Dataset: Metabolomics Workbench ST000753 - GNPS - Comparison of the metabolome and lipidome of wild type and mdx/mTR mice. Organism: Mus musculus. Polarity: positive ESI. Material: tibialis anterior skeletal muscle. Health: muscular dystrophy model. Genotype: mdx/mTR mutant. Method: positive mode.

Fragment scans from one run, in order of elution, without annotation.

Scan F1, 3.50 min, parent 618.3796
88.1126 <152>; 413.2702 <5>; 441.3285 <38>; 455.3344 <9>; 455.3661 <7>; 506.1883 <28>; 537.2508 <8>; 559.1668 <17>; 562.2537 <6>; 583.4378 <8>; 609.9108 <9>; 618.3795 <999>

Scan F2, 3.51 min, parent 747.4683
177.0908 <88>; 184.0710 <132>; 276.0946 <105>; 357.1551 <149>; 413.2696 <193>; 506.1938 <531>; 548.3356 <154>; 562.2554 <362>; 562.2819 <119>; 618.3188 <999>; 674.3740 <434>; 687.4866 <166>; 716.3663 <85>; 729.5238 <149>; 730.3089 <85>; 730.4342 <559>; 730.4691 <107>; 747.4620 <865>

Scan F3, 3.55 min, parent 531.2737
111.0445 <7>; 119.0854 <306>; 133.0642 <83>; 135.0800 <7>; 235.1454 <19>; 237.1656 <7>; 243.1002 <28>; 253.2501 <8>; 257.2679 <9>; 261.1189 <14>; 263.1271 <19>; 307.1170 <34>; 324.2874 <21>; 397.2014 <85>; 401.3211 <101>; 411.1768 <50>; 513.3704 <56>; 531.2754 <999>

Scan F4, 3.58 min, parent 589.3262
59.0618 <108>; 119.0874 <8>; 401.3100 <40>; 437.2012 <7>; 513.3467 <5>; 529.2366 <5>; 531.2549 <10>; 531.3785 <25>; 545.2170 <13>; 554.4307 <5>; 572.3370 <34>; 572.3467 <13>; 587.5826 <8>; 589.3308 <999>

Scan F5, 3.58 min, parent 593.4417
59.0626 <8>; 89.0595 <23>; 133.0848 <32>; 177.1082 <23>; 199.1222 <11>; 221.1361 <20>; 265.1604 <18>; 309.1918 <28>; 385.3644 <20>; 413.2739 <11>; 450.2769 <10>; 458.7923 <15>; 533.1891 <18>; 558.3978 <11>; 576.3235 <8>; 576.3517 <32>; 584.9310 <176>; 593.4398 <999>

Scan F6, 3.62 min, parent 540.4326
133.0620 <48>; 165.0882 <49>; 191.1061 <166>; 211.0968 <36>; 235.0959 <82>; 253.1047 <229>; 271.1198 <39>; 389.2701 <175>; 459.3895 <42>; 461.3974 <39>; 473.3922 <63>; 480.2703 <62>; 491.3929 <34>; 522.3965 <45>; 523.3313 <81>; 523.3594 <36>; 523.4008 <394>; 540.4266 <999>

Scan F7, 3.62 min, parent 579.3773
301.1403 <999>; 579.3810 <215>

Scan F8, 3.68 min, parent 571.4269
59.0631 <22>; 89.0607 <27>; 133.0868 <54>; 177.1104 <16>; 221.1384 <12>; 293.2231 <17>; 301.1486 <18>; 385.3607 <19>; 413.2689 <227>; 518.4669 <21>; 536.4114 <15>; 536.4409 <12>; 553.4320 <14>; 554.4388 <12>; 562.9171 <162>; 563.4112 <18>; 569.6274 <12>; 571.4318 <999>

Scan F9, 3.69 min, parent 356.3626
59.0619 <418>; 88.1122 <126>; 227.1237 <34>; 227.2024 <56>; 249.1832 <45>; 249.1949 <35>; 298.3066 <149>; 303.3074 <54>; 307.2631 <55>; 321.3211 <80>; 324.2984 <105>; 325.3311 <32>; 338.2507 <49>; 338.2741 <90>; 338.3390 <38>; 339.2932 <101>; 339.3253 <732>; 356.3580 <999>

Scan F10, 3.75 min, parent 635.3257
163.1082 <21>; 215.1391 <7>; 219.1744 <26>; 223.0539 <21>; 241.1957 <15>; 248.2059 <10>; 271.1977 <8>; 271.2136 <11>; 279.1260 <13>; 335.1786 <10>; 361.0995 <21>; 411.0612 <6>; 411.0929 <7>; 467.1395 <80>; 523.2004 <159>; 579.2599 <203>; 618.4327 <24>; 635.3235 <999>

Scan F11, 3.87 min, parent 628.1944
207.0310 <42>; 223.0641 <184>; 241.0686 <24>; 266.9990 <142>; 281.0494 <129>; 297.0834 <61>; 341.0169 <117>; 355.0705 <727>; 371.0997 <999>; 429.0897 <131>; 445.1213 <236>; 593.1532 <77>; 611.1719 <54>; 628.1929 <821>

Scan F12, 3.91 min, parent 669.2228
59.0632 <139>; 219.1708 <20>; 279.0850 <17>; 279.0946 <9>; 391.3162 <9>; 413.2773 <44>; 571.3398 <14>; 596.3613 <7>; 608.8770 <9>; 608.9467 <7>; 609.1208 <13>; 609.2056 <22>; 609.2410 <6>; 609.2619 <6>; 624.9113 <7>; 625.3506 <6>; 638.1946 <19>; 669.2224 <999>
